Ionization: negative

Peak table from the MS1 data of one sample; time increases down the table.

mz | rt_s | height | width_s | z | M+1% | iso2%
926.246 | 856 | 1.4e1 | 13 | - | - | -
125.929 | 856 | 1.2e1 | 28 | - | - | -
518.959 | 856 | 8.1e0 | 10 | - | - | -
127.932 | 857 | 5.1e0 | 10 | - | - | -
161.897 | 859 | 1.0e1 | 6 | - | - | -
483.273 | 860 | 2.3e1 | 11 | - | - | -
637.158 | 861 | 1.1e1 | 6 | - | - | -
342.857 | 861 | 8.1e0 | 15 | - | - | -
375.135 | 864 | 1.2e1 | 8 | - | - | -
101.934 | 864 | 9.9e0 | 7 | - | - | -
240.867 | 864 | 4.1e0 | 8 | - | - | -
174.864 | 868 | 1.2e1 | 6 | - | - | -
172.954 | 869 | 5.1e0 | 11 | - | - | -
102.934 | 871 | 8.1e0 | 8 | - | - | -
118.929 | 872 | 7.1e0 | 11 | - | - | -
925.241 | 873 | 2.8e1 | 36 | - | - | -
713.183 | 874 | 2.7e1 | 27 | - | - | -
169.875 | 874 | 6.1e0 | 9 | - | - | -
154.949 | 875 | 8.1e0 | 8 | - | - | -
113.928 | 876 | 1.4e1 | 13 | - | - | -
293.184 | 877 | 9.1e0 | 11 | - | - | -
279.232 | 879 | 2.0e1 | 6 | - | - | -
637.140 | 879 | 1.0e1 | 14 | - | - | -
549.181 | 881 | 2.0e1 | 8 | - | - | -
134.895 | 881 | 1.6e1 | 30 | - | - | -
117.927 | 882 | 2.8e1 | 31 | - | - | -
926.245 | 882 | 2.3e1 | 7 | - | - | -
159.897 | 885 | 1.5e1 | 7 | - | - | -
200.854 | 886 | 6.1e0 | 6 | - | - | -
174.868 | 887 | 8.1e0 | 11 | - | - | -
549.190 | 889 | 1.7e1 | 9 | - | - | -
136.894 | 890 | 8.1e0 | 12 | - | - | -
144.926 | 891 | 1.7e1 | 6 | - | - | -
325.193 | 891 | 1.1e1 | 9 | - | - | -
156.893 | 892 | 1.4e1 | 7 | - | - | -
158.893 | 892 | 1.2e1 | 33 | - | - | -
164.896 | 892 | 1.1e1 | 6 | - | - | -
169.872 | 892 | 6.1e0 | 8 | - | - | -
593.153 | 893 | 9.1e0 | 7 | - | - | -
158.897 | 893 | 8.1e0 | 14 | - | - | -
713.190 | 896 | 3.2e1 | 10 | - | - | -
160.896 | 896 | 1.9e1 | 8 | - | - | -
102.936 | 896 | 1.3e1 | 6 | - | - | -
354.203 | 896 | 8.1e0 | 9 | - | - | -
144.923 | 898 | 1.8e1 | 7 | - | - | -
715.183 | 901 | 1.2e1 | 20 | - | - | -
547.182 | 901 | 1.1e1 | 6 | - | - | -
433.334 | 901 | 9.7e0 | 4 | - | - | -
353.200 | 902 | 2.9e1 | 31 | - | - | -
199.849 | 902 | 9.1e0 | 8 | - | - | -
262.818 | 902 | 9.1e0 | 11 | - | - | -
156.897 | 904 | 1.9e1 | 10 | - | - | -
159.894 | 905 | 2.3e1 | 9 | - | - | -
164.897 | 905 | 1.7e1 | 20 | - | - | -
101.934 | 905 | 1.7e1 | 20 | - | - | -
789.219 | 906 | 1.8e1 | 9 | - | - | -
144.925 | 906 | 1.5e1 | 8 | - | - | -
125.928 | 906 | 8.1e0 | 9 | - | - | -
293.177 | 908 | 1.2e1 | 14 | - | - | -
216.852 | 910 | 1.1e1 | 8 | - | - | -
118.929 | 911 | 1.9e1 | 13 | - | - | -
158.893 | 911 | 1.4e1 | 12 | - | - | -
187.941 | 911 | 7.1e0 | 9 | - | - | -
827.185 | 911 | 6.1e0 | 8 | - | - | -
162.895 | 912 | 2.9e1 | 24 | - | - | -
161.897 | 912 | 1.7e1 | 26 | - | - | -
927.241 | 913 | 2.2e1 | 21 | - | - | -
154.946 | 913 | 7.2e0 | 8 | - | - | -
457.318 | 916 | 3.1e1 | 8 | - | - | -
113.927 | 916 | 1.8e1 | 36 | - | - | -
159.892 | 917 | 2.3e1 | 12 | - | - | -
134.898 | 917 | 1.6e1 | 11 | - | - | -
790.214 | 917 | 1.4e1 | 15 | - | - | -
161.892 | 919 | 1.8e1 | 10 | - | - | -
353.204 | 919 | 1.7e1 | 17 | - | - | -
146.901 | 920 | 1.3e1 | 9 | - | - | -
125.932 | 922 | 1.1e1 | 22 | - | - | -
293.183 | 924 | 1.9e1 | 10 | - | - | -
927.230 | 925 | 2.5e1 | 7 | - | - | -
102.934 | 925 | 1.0e1 | 17 | - | - | -
501.145 | 925 | 8.1e0 | 5 | - | - | -
216.856 | 926 | 1.3e1 | 6 | - | - | -
114.935 | 927 | 2.8e1 | 45 | - | - | -
182.990 | 927 | 1.7e1 | 9 | - | - | -
160.900 | 930 | 2.1e1 | 8 | - | - | -
353.200 | 930 | 9.7e0 | 15 | - | - | -
134.894 | 931 | 1.4e1 | 11 | - | - | -
113.929 | 932 | 2.1e1 | 11 | - | - | -
160.893 | 933 | 1.9e1 | 10 | - | - | -
638.164 | 933 | 1.2e1 | 13 | - | - | -
812.180 | 934 | 1.2e1 | 10 | - | - | -
154.947 | 935 | 1.2e1 | 19 | - | - | -
144.898 | 935 | 1.0e1 | 15 | - | - | -
789.228 | 936 | 2.7e1 | 16 | - | - | -
159.895 | 936 | 1.7e1 | 9 | - | - | -
161.897 | 936 | 1.3e1 | 5 | - | - | -
143.901 | 936 | 8.1e0 | 11 | - | - | -
123.904 | 936 | 6.1e0 | 7 | - | - | -
811.189 | 937 | 1.7e1 | 16 | - | - | -
368.976 | 937 | 9.1e0 | 8 | - | - | -
1067.220 | 938 | 5.1e0 | 13 | - | - | -
293.179 | 939 | 1.7e1 | 6 | - | - | -
833.194 | 939 | 6.1e0 | 8 | - | - | -
125.931 | 940 | 1.5e1 | 10 | - | - | -
162.894 | 941 | 2.7e1 | 11 | - | - | -
715.181 | 941 | 2.6e1 | 9 | - | - | -
164.900 | 941 | 1.6e1 | 10 | - | - | -
735.170 | 941 | 1.0e1 | 7 | - | - | -
262.819 | 941 | 5.1e0 | 7 | - | - | -
167.877 | 942 | 8.1e0 | 16 | - | - | -
637.159 | 943 | 2.3e1 | 39 | - | - | -
457.317 | 943 | 1.4e1 | 4 | - | - | -
164.896 | 943 | 9.8e0 | 8 | - | - | -
201.860 | 943 | 9.7e0 | 9 | - | - | -
134.896 | 944 | 2.1e1 | 15 | - | - | -
161.893 | 944 | 1.0e1 | 20 | - | - | -
947.207 | 946 | 1.4e1 | 11 | - | - | -
216.854 | 946 | 1.1e1 | 5 | - | - | -
719.187 | 947 | 8.1e0 | 5 | - | - | -
325.184 | 948 | 3.0e1 | 13 | - | - | -
134.892 | 948 | 1.1e1 | 10 | - | - | -
927.237 | 949 | 2.6e1 | 14 | - | - | -
156.896 | 949 | 1.1e1 | 11 | - | - | -
1214.289 | 949 | 8.1e0 | 10 | - | - | -
123.903 | 949 | 7.1e0 | 9 | - | - | -
691.537 | 950 | 1.1e1 | 7 | - | - | -
789.214 | 951 | 1.4e1 | 12 | - | - | -
1002.296 | 952 | 1.3e1 | 9 | - | - | -
425.103 | 952 | 9.5e0 | 10 | - | - | -
806.199 | 952 | 9.1e0 | 15 | - | - | -
353.197 | 952 | 5.7e0 | 8 | - | - | -
425.370 | 955 | 1.5e1 | 10 | - | - | -
447.268 | 955 | 9.1e0 | 7 | - | - | -
714.199 | 956 | 2.8e1 | 16 | - | - | -
1002.277 | 956 | 1.6e1 | 11 | - | - | -
716.155 | 956 | 9.1e0 | 8 | - | - | -
715.172 | 957 | 2.0e1 | 6 | - | - | -
638.134 | 958 | 9.1e0 | 10 | - | - | -
125.928 | 959 | 1.0e1 | 13 | - | - | -
201.857 | 959 | 8.1e0 | 7 | - | - | -
125.900 | 961 | 7.3e0 | 16 | - | - | -
164.897 | 961 | 6.1e0 | 8 | - | - | -
327.247 | 962 | 1.2e1 | 7 | - | - | -
787.174 | 962 | 8.1e0 | 8 | - | - | -
433.335 | 963 | 1.8e1 | 8 | - | - | -
123.899 | 963 | 1.0e1 | 9 | - | - | -
160.891 | 963 | 8.1e0 | 11 | - | - | -
742.185 | 963 | 6.1e0 | 6 | - | - | -
118.929 | 964 | 2.1e1 | 21 | - | - | -
293.181 | 964 | 1.7e1 | 34 | - | - | -
162.894 | 965 | 1.4e1 | 22 | - | - | -
199.848 | 966 | 2.0e1 | 10 | - | - | -
1003.240 | 966 | 7.9e0 | 12 | - | - | -
154.948 | 967 | 7.1e0 | 8 | - | - | -
167.879 | 967 | 6.1e0 | 16 | - | - | -
114.936 | 968 | 1.7e1 | 11 | - | - | -
471.337 | 968 | 4.1e0 | 11 | - | - | -
134.896 | 970 | 2.0e1 | 31 | 1 | 15 | 70
667.531 | 970 | 8.1e0 | 6 | - | - | -
125.926 | 970 | 6.1e0 | 10 | - | - | -
116.324 | 970 | 5.1e0 | 7 | - | - | -
116.540 | 971 | 4.1e0 | 9 | - | - | -
144.924 | 972 | 2.4e1 | 29 | - | - | -
113.987 | 972 | 5.1e0 | 13 | - | - | -
113.929 | 974 | 3.1e1 | 7 | - | - | -
114.933 | 974 | 1.4e1 | 13 | - | - | -
425.364 | 975 | 2.0e1 | 7 | - | - | -
116.790 | 976 | 5.1e0 | 9 | - | - | -
436.025 | 977 | 1.0e1 | 6 | - | - | -
294.187 | 977 | 7.1e0 | 8 | - | - | -
518.974 | 978 | 9.1e0 | 7 | - | - | -
216.855 | 980 | 1.3e1 | 15 | - | - | -
715.183 | 980 | 1.3e1 | 8 | - | - | -
719.201 | 980 | 6.2e0 | 7 | - | - | -
501.121 | 980 | 6.1e0 | 11 | - | - | -
136.890 | 981 | 9.1e0 | 14 | - | - | -
172.956 | 981 | 7.1e0 | 6 | - | - | -
293.177 | 982 | 1.7e1 | 6 | - | - | -
199.853 | 984 | 3.3e1 | 24 | - | - | -
368.977 | 984 | 1.4e1 | 13 | - | - | -
397.226 | 984 | 7.1e0 | 12 | - | - | -
132.923 | 985 | 1.7e1 | 9 | - | - | -
116.618 | 986 | 8.1e0 | 5 | - | - | -
117.722 | 986 | 5.0e0 | 7 | - | - | -
184.864 | 987 | 1.3e1 | 11 | - | - | -
116.097 | 989 | 1.2e1 | 15 | - | - | -
222.840 | 989 | 7.1e0 | 16 | - | - | -
115.839 | 990 | 7.1e0 | 4 | - | - | -
116.243 | 990 | 3.0e0 | 6 | - | - | -
116.754 | 991 | 6.6e0 | 6 | - | - | -
116.037 | 991 | 6.1e0 | 7 | - | - | -
180.844 | 991 | 6.1e0 | 10 | - | - | -
116.188 | 992 | 2.5e1 | 37 | - | - | -
113.990 | 992 | 1.3e1 | 9 | - | - | -
178.840 | 992 | 1.0e1 | 7 | - | - | -
168.989 | 992 | 1.0e1 | 20 | - | - | -
927.241 | 992 | 9.1e0 | 10 | - | - | -
384.709 | 992 | 9.1e0 | 7 | - | - | -
132.992 | 993 | 8.1e0 | 14 | - | - | -
162.894 | 993 | 6.1e0 | 14 | - | - | -
117.739 | 993 | 4.1e0 | 9 | - | - | -
713.200 | 994 | 1.1e1 | 8 | - | - | -
218.823 | 994 | 8.1e0 | 6 | - | - | -
116.548 | 994 | 8.1e0 | 9 | - | - | -
117.130 | 994 | 4.1e0 | 7 | - | - | -
154.947 | 994 | 4.1e0 | 8 | - | - | -
199.851 | 995 | 2.9e1 | 22 | - | - | -
184.867 | 995 | 1.3e1 | 10 | - | - | -
691.519 | 995 | 4.1e0 | 4 | - | - | -
136.904 | 995 | 3.0e0 | 8 | - | - | -
201.857 | 996 | 2.5e1 | 23 | - | - | -
713.200 | 996 | 1.1e1 | 8 | - | - | -
167.878 | 996 | 7.8e0 | 8 | - | - | -
117.006 | 996 | 5.1e0 | 7 | - | - | -
132.926 | 997 | 1.5e1 | 6 | - | - | -
383.713 | 997 | 1.2e1 | 5 | - | - | -
117.028 | 997 | 4.1e0 | 8 | - | - | -
116.973 | 998 | 5.1e0 | 10 | - | - | -
123.907 | 998 | 4.1e0 | 10 | - | - | -
293.178 | 999 | 1.2e1 | 15 | - | - | -
118.002 | 999 | 4.1e0 | 4 | - | - | -
228.857 | 1000 | 1.0e1 | 8 | - | - | -
100.771 | 1000 | 4.1e0 | 11 | - | - | -
132.994 | 1001 | 1.0e1 | 8 | - | - | -
142.887 | 1001 | 3.0e0 | 10 | - | - | -
118.926 | 1003 | 1.5e1 | 10 | - | - | -
116.326 | 1003 | 5.1e0 | 9 | - | - | -
116.418 | 1003 | 4.1e0 | 6 | - | - | -
184.862 | 1004 | 1.0e1 | 9 | - | - | -
118.933 | 1004 | 8.6e0 | 10 | - | - | -
384.701 | 1004 | 5.1e0 | 9 | - | - | -
145.924 | 1004 | 5.1e0 | 9 | - | - | -
691.517 | 1004 | 4.1e0 | 8 | - | - | -
262.776 | 1004 | 3.0e0 | 9 | - | - | -
167.885 | 1005 | 6.1e0 | 10 | - | - | -
915.592 | 1005 | 3.0e0 | 6 | - | - | -
485.277 | 1006 | 1.0e1 | 6 | - | - | -
114.932 | 1006 | 8.1e0 | 11 | - | - | -
517.128 | 1006 | 3.0e0 | 8 | - | - | -
132.923 | 1007 | 1.3e1 | 13 | - | - | -
116.244 | 1007 | 4.1e0 | 7 | - | - | -
117.092 | 1007 | 4.1e0 | 8 | - | - | -
283.783 | 1007 | 4.1e0 | 12 | - | - | -
135.973 | 1007 | 3.0e0 | 6 | - | - | -
101.099 | 1007 | 2.0e0 | 10 | - | - | -
114.998 | 1008 | 9.1e0 | 10 | - | - | -
337.032 | 1008 | 3.0e0 | 8 | - | - | -
218.989 | 1009 | 5.1e0 | 6 | - | - | -
330.996 | 1009 | 4.1e0 | 5 | - | - | -
262.776 | 1009 | 3.0e0 | 9 | - | - | -
117.547 | 1009 | 2.0e0 | 8 | - | - | -
218.824 | 1010 | 4.1e0 | 11 | - | - | -
169.869 | 1010 | 3.0e0 | 7 | - | - | -
116.315 | 1011 | 4.1e0 | 6 | - | - | -
121.026 | 1011 | 4.1e0 | 10 | - | - | -
113.808 | 1011 | 4.0e0 | 8 | - | - | -
637.147 | 1012 | 8.1e0 | 5 | - | - | -
125.931 | 1012 | 5.1e0 | 9 | - | - | -
115.005 | 1012 | 4.1e0 | 10 | - | - | -
101.352 | 1014 | 2.0e0 | 9 | - | - | -
191.029 | 1014 | 2.0e0 | 7 | - | - | -
113.990 | 1015 | 1.0e1 | 6 | - | - | -
168.989 | 1015 | 1.0e1 | 10 | - | - | -
166.996 | 1015 | 4.8e0 | 16 | - | - | -
139.948 | 1015 | 2.0e0 | 8 | - | - | -
144.925 | 1016 | 1.6e1 | 22 | - | - | -
118.923 | 1016 | 1.1e1 | 8 | - | - | -
1214.303 | 1017 | 2.0e0 | 9 | - | - | -
117.022 | 1018 | 5.1e0 | 9 | - | - | -
102.935 | 1019 | 1.4e1 | 4 | - | - | -
169.879 | 1019 | 1.2e1 | 7 | - | - | -
167.877 | 1019 | 7.1e0 | 8 | - | - | -
123.904 | 1019 | 6.1e0 | 5 | - | - | -
518.984 | 1019 | 6.1e0 | 9 | - | - | -
116.817 | 1019 | 3.3e0 | 6 | - | - | -
925.234 | 1020 | 2.6e1 | 22 | - | - | -
184.868 | 1020 | 1.2e1 | 11 | - | - | -
133.010 | 1020 | 1.0e1 | 10 | - | - | -
144.888 | 1021 | 6.1e0 | 6 | - | - | -
101.184 | 1021 | 4.1e0 | 9 | - | - | -
126.937 | 1021 | 2.0e0 | 7 | - | - | -
132.924 | 1022 | 1.5e1 | 29 | - | - | -
325.188 | 1022 | 1.2e1 | 18 | - | - | -
113.989 | 1022 | 1.1e1 | 7 | - | - | -
117.627 | 1022 | 3.0e0 | 8 | - | - | -
132.927 | 1023 | 1.6e1 | 12 | - | - | -
132.991 | 1024 | 7.1e0 | 8 | - | - | -
136.892 | 1024 | 7.1e0 | 4 | - | - | -
618.959 | 1024 | 4.1e0 | 12 | - | - | -
116.140 | 1025 | 4.1e0 | 11 | - | - | -
111.090 | 1025 | 2.0e0 | 10 | - | - | -
199.853 | 1026 | 2.2e1 | 18 | - | - | -
116.626 | 1026 | 5.1e0 | 9 | - | - | -
116.303 | 1026 | 3.0e0 | 6 | - | - | -
205.855 | 1026 | 3.0e0 | 8 | - | - | -
101.932 | 1027 | 2.6e1 | 18 | - | - | -
198.863 | 1027 | 9.1e0 | 7 | - | - | -
202.858 | 1027 | 7.4e0 | 10 | - | - | -
234.817 | 1027 | 5.1e0 | 8 | - | - | -
118.674 | 1027 | 4.0e0 | 9 | - | - | -
113.025 | 1027 | 2.0e0 | 6 | - | - | -
218.825 | 1028 | 6.1e0 | 11 | - | - | -
116.188 | 1030 | 1.9e1 | 17 | - | - | -
384.707 | 1030 | 2.0e0 | 10 | - | - | -
132.995 | 1031 | 9.1e0 | 12 | - | - | -
113.860 | 1031 | 3.0e0 | 11 | - | - | -
121.030 | 1031 | 2.0e0 | 11 | - | - | -
134.895 | 1032 | 1.2e1 | 8 | - | - | -
114.934 | 1032 | 7.1e0 | 23 | - | - | -
696.548 | 1032 | 2.0e0 | 9 | - | - | -
201.861 | 1033 | 1.9e1 | 24 | - | - | -
125.929 | 1033 | 6.1e0 | 23 | - | - | -
116.696 | 1034 | 5.1e0 | 4 | - | - | -
116.656 | 1034 | 5.1e0 | 12 | - | - | -
137.020 | 1034 | 3.0e0 | 9 | - | - | -
926.233 | 1035 | 1.4e1 | 8 | - | - | -
176.842 | 1035 | 5.1e0 | 7 | - | - | -
161.925 | 1035 | 3.0e0 | 6 | - | - | -
160.898 | 1035 | 3.0e0 | 9 | - | - | -
115.002 | 1036 | 7.7e0 | 11 | - | - | -
144.881 | 1036 | 7.1e0 | 9 | - | - | -
265.157 | 1036 | 7.1e0 | 10 | - | - | -
923.285 | 1037 | 3.0e0 | 8 | - | - | -
154.949 | 1037 | 2.0e0 | 8 | - | - | -
116.757 | 1038 | 4.1e0 | 9 | - | - | -
158.906 | 1038 | 4.1e0 | 8 | - | - | -
113.619 | 1039 | 3.0e0 | 6 | - | - | -
199.848 | 1040 | 1.4e1 | 16 | - | - | -
184.866 | 1040 | 8.1e0 | 6 | - | - | -
180.841 | 1040 | 6.1e0 | 13 | - | - | -
144.924 | 1041 | 2.3e1 | 20 | - | - | -
485.291 | 1041 | 1.2e1 | 14 | - | - | -
113.992 | 1041 | 1.2e1 | 13 | - | - | -
713.193 | 1041 | 1.2e1 | 7 | - | - | -
135.900 | 1042 | 4.1e0 | 7 | - | - | -
113.731 | 1042 | 4.1e0 | 8 | - | - | -
469.284 | 1042 | 4.1e0 | 7 | - | - | -
243.204 | 1042 | 2.0e0 | 8 | - | - | -
925.233 | 1043 | 2.3e1 | 10 | 1 | 91 | -
713.175 | 1044 | 1.3e1 | 8 | - | - | -
102.931 | 1044 | 9.1e0 | 6 | - | - | -
339.207 | 1044 | 4.1e0 | 4 | - | - | -
117.023 | 1044 | 3.7e0 | 12 | - | - | -
202.856 | 1045 | 4.1e0 | 7 | - | - | -
113.478 | 1045 | 3.0e0 | 7 | - | - | -
197.848 | 1045 | 3.0e0 | 8 | - | - | -
198.862 | 1046 | 5.1e0 | 11 | - | - | -
116.465 | 1046 | 5.1e0 | 11 | - | - | -
171.105 | 1046 | 3.0e0 | 10 | - | - | -
230.996 | 1046 | 2.0e0 | 9 | - | - | -
136.892 | 1048 | 8.1e0 | 4 | - | - | -
988.231 | 1048 | 4.1e0 | 8 | - | - | -
116.486 | 1048 | 3.0e0 | 10 | - | - | -
168.993 | 1050 | 9.5e0 | 10 | - | - | -
118.924 | 1051 | 8.1e0 | 10 | - | - | -
117.683 | 1051 | 5.1e0 | 7 | - | - | -
116.510 | 1051 | 3.0e0 | 6 | - | - | -
132.991 | 1052 | 8.1e0 | 22 | - | - | -
166.996 | 1052 | 4.8e0 | 6 | - | - | -
201.859 | 1053 | 1.1e1 | 4 | - | - | -
102.936 | 1053 | 9.9e0 | 10 | - | - | -
184.865 | 1053 | 8.1e0 | 8 | - | - | -
178.846 | 1054 | 1.1e1 | 9 | - | - | -
715.174 | 1054 | 5.1e0 | 7 | - | - | -
113.812 | 1054 | 3.0e0 | 11 | - | - | -
265.145 | 1056 | 1.1e1 | 9 | - | - | -
135.971 | 1056 | 3.0e0 | 11 | - | - | -
169.877 | 1057 | 1.6e1 | 5 | - | - | -
132.926 | 1057 | 1.2e1 | 12 | - | - | -
118.928 | 1057 | 1.0e1 | 14 | - | - | -
101.934 | 1059 | 2.7e1 | 27 | - | - | -
125.928 | 1059 | 8.6e0 | 5 | - | - | -
626.886 | 1060 | 2.4e1 | 7 | - | - | -
168.990 | 1060 | 1.6e1 | 6 | - | - | -
167.878 | 1060 | 6.8e0 | 6 | - | - | -
830.849 | 1061 | 2.7e1 | 7 | - | - | -
129.977 | 1061 | 2.3e1 | 9 | - | - | -
698.869 | 1061 | 1.0e1 | 5 | - | - | -
144.884 | 1061 | 8.1e0 | 17 | - | - | -
694.863 | 1062 | 2.0e1 | 9 | - | - | -
762.867 | 1062 | 1.5e1 | 9 | - | - | -
713.188 | 1062 | 1.4e1 | 8 | - | - | -
724.871 | 1063 | 2.2e1 | 8 | - | - | -
808.845 | 1063 | 2.1e1 | 5 | - | - | -
158.912 | 1064 | 2.5e1 | 8 | - | - | -
604.869 | 1064 | 1.9e1 | 8 | - | - | -
825.801 | 1064 | 1.1e1 | 4 | - | - | -
925.243 | 1065 | 2.4e1 | 9 | - | - | -
144.924 | 1065 | 2.4e1 | 12 | - | - | -
292.989 | 1065 | 1.7e1 | 9 | - | - | -
400.908 | 1065 | 1.5e1 | 5 | - | - | -
702.839 | 1065 | 1.0e1 | 6 | - | - | -
157.014 | 1066 | 2.5e1 | 7 | - | - | -
114.935 | 1066 | 1.2e1 | 11 | - | - | -
159.893 | 1071 | 3.2e1 | 9 | - | - | -
388.798 | 1071 | 2.9e1 | 10 | - | - | -
509.718 | 1071 | 2.1e1 | 8 | - | - | -
303.864 | 1074 | 2.7e1 | 5 | - | - | -
505.729 | 1075 | 3.2e1 | 6 | - | - | -
173.872 | 1076 | 3.2e1 | 9 | - | - | -
